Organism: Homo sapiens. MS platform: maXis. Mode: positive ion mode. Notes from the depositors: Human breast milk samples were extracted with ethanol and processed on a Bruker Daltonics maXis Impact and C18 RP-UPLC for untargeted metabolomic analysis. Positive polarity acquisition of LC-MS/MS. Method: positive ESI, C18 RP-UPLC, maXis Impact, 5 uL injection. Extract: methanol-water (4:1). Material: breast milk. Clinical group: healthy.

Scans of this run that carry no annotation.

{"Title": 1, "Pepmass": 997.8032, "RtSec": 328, "peaks": [[157.1001, 0.15], [183.1472, 0.45], [198.1216, 0.20], [211.1453, 0.54], [226.1181, 1.00], [227.1187, 0.24], [268.1267, 0.38], [286.1375, 0.19], [323.1714, 0.40], [339.1999, 0.21], [354.1746, 0.22], [355.1835, 0.14], [371.2307, 0.20], [381.2130, 0.33], [399.2194, 0.35], [436.2513, 0.37], [452.2859, 0.16], [453.2484, 0.18], [507.2198, 0.17], [511.2902, 0.17], [598.2995, 0.15], [624.3691, 0.26]]}

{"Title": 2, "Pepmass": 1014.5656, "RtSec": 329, "peaks": [[101.0690, 0.15], [136.0757, 0.17], [169.1332, 0.24], [183.1495, 0.40], [197.1288, 0.16], [198.1208, 0.25], [211.1433, 0.15], [226.1179, 1.00], [227.1240, 0.19], [230.1145, 0.18], [268.1632, 0.41], [280.1700, 0.18], [323.1710, 0.24], [354.1693, 0.16], [396.2205, 0.23], [410.2400, 0.17], [422.2417, 0.25], [436.2507, 0.33], [511.2794, 0.16], [624.3749, 0.14], [697.3638, 0.16], [905.4822, 0.14]]}

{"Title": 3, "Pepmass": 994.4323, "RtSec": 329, "peaks": [[86.0982, 0.16], [169.1364, 0.14], [183.1493, 0.32], [197.1276, 0.23], [198.1227, 0.22], [200.1394, 0.17], [211.1411, 0.20], [226.1185, 1.00], [226.1570, 0.18], [268.1284, 0.26], [323.1702, 0.19], [324.1766, 0.14], [327.1664, 0.23], [354.1759, 0.36], [371.2278, 0.14], [381.2139, 0.23], [399.2254, 0.14], [436.2547, 0.24], [507.2255, 0.17], [511.2862, 0.27], [624.3710, 0.28], [697.3680, 0.17]]}

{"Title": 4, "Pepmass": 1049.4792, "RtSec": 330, "peaks": [[115.0855, 0.20], [136.0765, 0.12], [183.1478, 0.44], [197.1274, 0.13], [199.1375, 0.13], [207.1128, 0.13], [211.1454, 0.34], [212.1500, 0.14], [226.1172, 1.00], [261.1237, 0.12], [323.1703, 0.35], [327.1719, 0.14], [340.1779, 0.12], [359.2107, 0.14], [410.2339, 0.12], [436.2497, 0.22], [453.2771, 0.11], [480.3235, 0.13], [511.2883, 0.14], [598.3090, 0.16], [624.3775, 0.13], [729.4106, 0.17]]}

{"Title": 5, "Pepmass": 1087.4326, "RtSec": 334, "peaks": [[110.0726, 0.26], [169.1332, 0.23], [183.1492, 0.50], [198.1234, 0.24], [211.1437, 0.39], [226.1190, 1.00], [260.1082, 0.27], [268.1287, 0.71], [269.1311, 0.22], [286.1390, 0.67], [323.1732, 0.34], [353.2143, 0.18], [365.2058, 0.18], [381.2107, 0.40], [399.2231, 0.38], [426.2356, 0.20], [436.2530, 0.47], [453.2483, 0.20], [470.2440, 0.22], [511.2837, 0.27], [598.2960, 0.33], [624.3666, 0.30]]}

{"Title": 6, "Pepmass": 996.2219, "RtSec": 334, "peaks": [[169.1308, 0.15], [183.1481, 0.51], [198.1237, 0.24], [211.1436, 0.56], [226.1180, 1.00], [226.1575, 0.17], [268.1284, 0.40], [280.1628, 0.18], [286.1445, 0.34], [309.1555, 0.22], [323.1701, 0.19], [339.1964, 0.16], [354.1768, 0.22], [371.2248, 0.20], [381.2133, 0.26], [388.1617, 0.17], [399.2191, 0.21], [436.2540, 0.27], [511.2793, 0.25], [606.3571, 0.21], [624.3728, 0.22], [663.4122, 0.19]]}

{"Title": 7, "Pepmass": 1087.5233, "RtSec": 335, "peaks": [[115.0876, 0.32], [169.1335, 0.41], [183.1485, 0.69], [197.1293, 0.27], [211.1450, 0.47], [226.1170, 1.00], [268.1275, 0.65], [286.1408, 0.36], [323.1707, 0.51], [327.1744, 0.45], [339.2102, 0.36], [371.2300, 0.28], [381.2141, 0.52], [382.2152, 0.29], [388.1631, 0.28], [399.2255, 0.31], [408.2534, 0.28], [436.2579, 0.30], [470.2409, 0.29], [507.2302, 0.30], [511.2899, 0.38], [598.3040, 0.30]]}

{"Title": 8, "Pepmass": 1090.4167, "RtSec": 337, "peaks": [[115.0863, 0.18], [169.1335, 0.27], [183.1474, 0.38], [197.1280, 0.18], [211.1420, 0.36], [226.1193, 1.00], [226.1592, 0.18], [268.1282, 0.44], [286.1389, 0.34], [338.1890, 0.19], [339.2025, 0.20], [353.2153, 0.24], [354.1769, 0.37], [371.2273, 0.27], [381.2081, 0.36], [399.2192, 0.21], [436.2521, 0.31], [507.2252, 0.25], [511.2884, 0.19], [598.3118, 0.22], [624.3682, 0.31], [697.3770, 0.25]]}

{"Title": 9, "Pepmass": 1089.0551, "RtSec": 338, "peaks": [[101.0701, 0.19], [183.1499, 0.68], [198.1272, 0.18], [211.1429, 0.47], [226.1196, 1.00], [268.1292, 0.52], [286.1373, 0.60], [325.1877, 0.20], [354.1770, 0.25], [371.2281, 0.25], [381.2130, 0.50], [399.2240, 0.46], [408.2600, 0.18], [426.2361, 0.18], [453.2465, 0.29], [511.2839, 0.34], [552.3104, 0.19], [624.3708, 0.30], [625.3722, 0.23], [905.4797, 0.20], [969.5173, 0.21], [1060.6083, 0.21]]}

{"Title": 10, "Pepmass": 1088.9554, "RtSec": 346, "peaks": [[183.1491, 0.72], [211.1429, 0.34], [226.1192, 1.00], [268.1274, 0.56], [286.1418, 0.47], [309.1526, 0.17], [323.1753, 0.39], [324.1713, 0.20], [327.1672, 0.30], [339.2088, 0.18], [354.1735, 0.23], [363.2005, 0.17], [371.2229, 0.17], [381.2122, 0.59], [382.2119, 0.17], [399.2227, 0.24], [425.2523, 0.19], [436.2513, 0.24], [453.2444, 0.17], [624.3748, 0.33], [697.3694, 0.19], [1059.6245, 0.20]]}

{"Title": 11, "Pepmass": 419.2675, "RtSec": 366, "peaks": [[211.1001, 0.13], [212.1039, 0.03], [229.1113, 0.25], [230.1165, 0.02], [247.1214, 0.70], [248.1242, 0.08], [249.1259, 0.03], [265.1318, 1.00], [266.1355, 0.08], [267.1319, 0.03], [283.1413, 0.10], [419.2672, 0.04]]}

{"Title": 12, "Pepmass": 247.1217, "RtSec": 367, "peaks": [[124.0890, 0.22], [128.9862, 0.09], [129.0227, 0.07], [146.9943, 0.07], [147.0341, 0.07], [161.0097, 0.08], [185.0462, 0.10], [189.0170, 0.08], [195.1295, 0.07], [202.0451, 0.08], [205.0078, 0.07], [211.0992, 0.73], [212.0251, 0.07], [212.8744, 0.07], [213.1075, 0.08], [229.1116, 0.54], [247.1197, 1.00]]}

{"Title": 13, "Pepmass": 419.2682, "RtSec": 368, "peaks": [[211.1007, 0.11], [229.1119, 0.18], [247.1214, 0.63], [248.1244, 0.06], [265.1314, 1.00], [266.1338, 0.08], [283.1431, 0.13], [419.2680, 0.02]]}

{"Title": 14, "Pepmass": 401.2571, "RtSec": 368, "peaks": [[119.0891, 0.04], [131.9764, 0.03], [190.9578, 0.03], [194.9541, 0.03], [211.1011, 0.20], [227.0564, 0.02], [229.1096, 0.25], [233.1068, 0.03], [247.0515, 0.03], [247.0864, 0.05], [247.1205, 0.72], [247.1928, 0.03], [248.1234, 0.09], [249.1485, 0.05], [250.9737, 0.03], [263.1216, 0.03], [265.1324, 1.00], [265.2719, 0.03], [266.1370, 0.09], [283.1430, 0.14], [291.1545, 0.03], [311.9890, 0.04]]}

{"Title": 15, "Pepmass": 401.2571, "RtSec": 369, "peaks": [[152.9558, 0.04], [163.0282, 0.04], [178.0410, 0.04], [199.0409, 0.04], [211.0966, 0.28], [212.1064, 0.10], [214.9116, 0.06], [224.0254, 0.04], [229.1107, 0.22], [231.1491, 0.05], [235.1783, 0.04], [247.1190, 0.53], [247.1540, 0.05], [248.1217, 0.04], [249.1572, 0.06], [251.1555, 0.04], [265.1316, 1.00], [266.1389, 0.09], [297.1731, 0.04], [301.0575, 0.05], [336.2598, 0.05], [362.2329, 0.05]]}

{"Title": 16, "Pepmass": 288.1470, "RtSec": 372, "peaks": [[93.0687, 0.05], [107.0638, 0.06], [113.0614, 0.06], [128.0661, 0.06], [151.0254, 0.05], [156.8906, 0.07], [171.0318, 0.05], [175.1306, 0.05], [179.0215, 0.06], [211.0951, 0.21], [224.8740, 0.06], [229.1098, 0.18], [231.0700, 0.05], [233.1058, 0.06], [241.9485, 0.05], [247.1199, 0.77], [248.1198, 0.05], [260.2019, 0.06], [263.3033, 0.06], [265.1319, 1.00], [266.1382, 0.15], [283.1479, 0.12]]}

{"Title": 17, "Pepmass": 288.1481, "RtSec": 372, "peaks": [[136.9329, 0.04], [145.0781, 0.04], [149.0122, 0.06], [155.9614, 0.04], [168.1472, 0.05], [174.9876, 0.05], [211.1013, 0.13], [214.1615, 0.06], [216.9038, 0.04], [229.1109, 0.31], [233.1033, 0.05], [237.9906, 0.05], [244.9998, 0.06], [247.1182, 0.42], [248.1273, 0.04], [251.0233, 0.04], [251.1146, 0.11], [265.1311, 1.00], [266.1307, 0.13], [271.1353, 0.04], [282.1007, 0.05], [283.1373, 0.07]]}

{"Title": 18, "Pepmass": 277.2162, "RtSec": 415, "peaks": [[117.9767, 0.05], [132.0674, 0.06], [149.0233, 0.38], [165.0098, 0.05], [175.9193, 0.05], [193.9164, 0.05], [195.9654, 0.06], [196.9959, 0.05], [208.9834, 0.05], [213.0436, 0.07], [219.1790, 0.05], [222.1766, 0.05], [223.1527, 0.09], [239.1300, 0.13], [239.1777, 0.05], [240.1324, 0.07], [255.0750, 0.05], [257.1390, 0.18], [258.1409, 0.15], [258.1946, 0.06], [261.1393, 0.05], [275.1522, 1.00]]}

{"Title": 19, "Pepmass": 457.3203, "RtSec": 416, "peaks": [[239.1324, 0.15], [240.1363, 0.03], [257.1424, 0.22], [258.1447, 0.04], [275.1523, 1.00], [276.1554, 0.12], [277.1844, 0.05], [293.1633, 0.46], [294.1666, 0.05], [311.1732, 0.05]]}

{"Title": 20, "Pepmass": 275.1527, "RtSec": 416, "peaks": [[84.9617, 0.01], [117.0729, 0.01], [125.9988, 0.01], [146.9939, 0.01], [147.0347, 0.01], [155.0303, 0.01], [166.0596, 0.02], [173.1271, 0.01], [177.9943, 0.01], [197.0510, 0.01], [217.1133, 0.01], [231.0820, 0.01], [239.1304, 0.18], [240.1363, 0.03], [255.1721, 0.01], [256.2229, 0.01], [257.1420, 0.25], [257.2003, 0.02], [258.1430, 0.03], [259.1423, 0.01], [259.1769, 0.02], [275.1517, 1.00]]}

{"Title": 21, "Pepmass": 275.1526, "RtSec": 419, "peaks": [[97.1130, 0.01], [121.1065, 0.01], [128.9901, 0.02], [131.0823, 0.01], [149.0317, 0.01], [163.0334, 0.02], [165.0443, 0.02], [181.0467, 0.02], [193.0472, 0.01], [193.0926, 0.01], [201.0923, 0.01], [205.0683, 0.01], [215.0956, 0.02], [224.1011, 0.01], [239.1315, 0.22], [240.1306, 0.02], [257.1387, 0.15], [258.1481, 0.04], [260.1163, 0.01], [263.9241, 0.01], [273.1642, 0.02], [275.1523, 1.00]]}

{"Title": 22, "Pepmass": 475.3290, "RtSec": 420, "peaks": [[177.0440, 0.02], [228.9742, 0.03], [239.1328, 0.15], [257.1432, 0.20], [258.1487, 0.04], [275.1521, 1.00], [276.1575, 0.18], [278.1486, 0.02], [291.0620, 0.02], [293.1629, 0.39], [294.1691, 0.04], [298.1697, 0.02], [311.1713, 0.08], [312.1685, 0.03], [321.2034, 0.02], [457.3086, 0.02], [459.2166, 0.03]]}

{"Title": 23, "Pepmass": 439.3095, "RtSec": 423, "peaks": [[99.1147, 0.03], [239.1295, 0.11], [257.1416, 0.16], [263.9352, 0.03], [266.2856, 0.06], [267.2836, 0.03], [275.1518, 1.00], [276.1588, 0.07], [284.2988, 0.03], [285.2863, 0.03], [293.0852, 0.03], [293.1234, 0.03], [293.1626, 0.28], [294.1736, 0.03], [295.0231, 0.03], [311.1738, 0.04], [333.9465, 0.02], [353.1967, 0.03], [380.0664, 0.02], [413.9828, 0.03], [427.0626, 0.02], [437.1941, 0.03]]}

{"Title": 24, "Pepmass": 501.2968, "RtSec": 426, "peaks": [[190.9635, 0.13], [195.0019, 0.09], [228.9782, 0.08], [246.9900, 0.06], [270.9269, 0.04], [290.9339, 0.09], [308.9446, 0.15], [326.9529, 0.06], [341.3052, 0.36], [342.3038, 0.06], [346.9586, 0.04], [364.9727, 0.09], [381.2961, 0.04], [439.2123, 0.04], [443.2518, 0.21], [459.2151, 0.10], [461.2625, 1.00], [462.2676, 0.08], [477.2262, 0.22], [478.2411, 0.05], [495.2385, 0.13], [496.2449, 0.04]]}

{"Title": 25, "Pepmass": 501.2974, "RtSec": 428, "peaks": [[145.9965, 0.05], [147.0850, 0.04], [172.9533, 0.04], [195.0007, 0.18], [228.9826, 0.07], [246.9880, 0.04], [247.2021, 0.05], [270.9270, 0.04], [290.9329, 0.10], [308.9397, 0.07], [308.9668, 0.04], [326.9516, 0.04], [341.3068, 0.39], [364.9763, 0.08], [381.2921, 0.03], [443.2534, 0.23], [459.2224, 0.07], [461.2621, 1.00], [462.2601, 0.05], [477.2276, 0.14], [478.2230, 0.04], [495.2354, 0.06]]}

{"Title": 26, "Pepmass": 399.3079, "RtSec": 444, "peaks": [[95.0833, 0.04], [115.9563, 0.05], [117.9621, 0.05], [145.0836, 0.06], [173.0617, 0.04], [182.0924, 0.06], [184.9535, 0.04], [194.9456, 0.05], [269.9819, 0.06], [274.0798, 0.04], [297.9749, 0.05], [319.1961, 0.05], [321.2535, 0.06], [331.9487, 0.07], [339.9687, 0.05], [341.2117, 0.05], [355.2163, 0.06], [356.2282, 0.06], [365.9872, 0.05], [366.2321, 0.05], [397.2763, 0.05], [399.3069, 1.00]]}

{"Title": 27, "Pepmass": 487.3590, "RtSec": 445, "peaks": [[139.0444, 0.02], [150.9833, 0.02], [176.9904, 0.05], [180.9680, 0.03], [195.0014, 0.02], [200.0308, 0.02], [205.1271, 0.02], [245.1833, 0.02], [255.0308, 0.02], [261.0213, 0.02], [268.9899, 0.02], [277.0596, 0.02], [309.1330, 0.02], [328.8459, 0.02], [360.8598, 0.02], [374.2435, 0.02], [387.2530, 0.02], [425.2493, 0.02], [435.2051, 0.03], [445.2625, 0.11], [487.3622, 1.00]]}

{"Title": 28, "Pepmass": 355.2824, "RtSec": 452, "peaks": [[90.9773, 0.06], [103.0578, 0.07], [106.0823, 0.04], [118.9190, 0.04], [151.9751, 0.05], [165.9815, 0.05], [200.2383, 0.04], [213.1139, 0.07], [214.9561, 0.06], [257.1529, 0.06], [262.8363, 0.04], [263.9319, 0.05], [331.2134, 0.10], [333.1385, 0.04], [336.1750, 0.05], [355.2809, 1.00]]}

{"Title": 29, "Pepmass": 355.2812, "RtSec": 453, "peaks": [[152.8971, 0.04], [153.0354, 0.05], [158.9609, 0.06], [177.0543, 0.05], [184.8331, 0.04], [189.1609, 0.06], [198.8784, 0.05], [200.2328, 0.08], [253.0631, 0.05], [258.1474, 0.04], [275.1541, 0.07], [293.9923, 0.05], [317.1662, 0.05], [327.3725, 0.05], [339.2189, 0.05], [353.2000, 0.04], [355.2813, 1.00]]}

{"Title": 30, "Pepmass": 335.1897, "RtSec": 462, "peaks": [[102.9753, 0.07], [131.0012, 0.15], [142.9776, 0.10], [145.0256, 0.09], [146.9959, 0.14], [160.9968, 0.09], [167.0170, 0.09], [176.9899, 0.08], [177.0238, 0.09], [178.9825, 0.07], [185.0152, 0.11], [189.0073, 0.21], [190.0055, 0.11], [193.0315, 0.09], [201.0064, 0.10], [203.0203, 0.11], [245.1107, 0.07], [297.1394, 0.08], [317.1802, 1.00], [318.1788, 0.14], [333.1612, 0.08], [335.1871, 0.60]]}
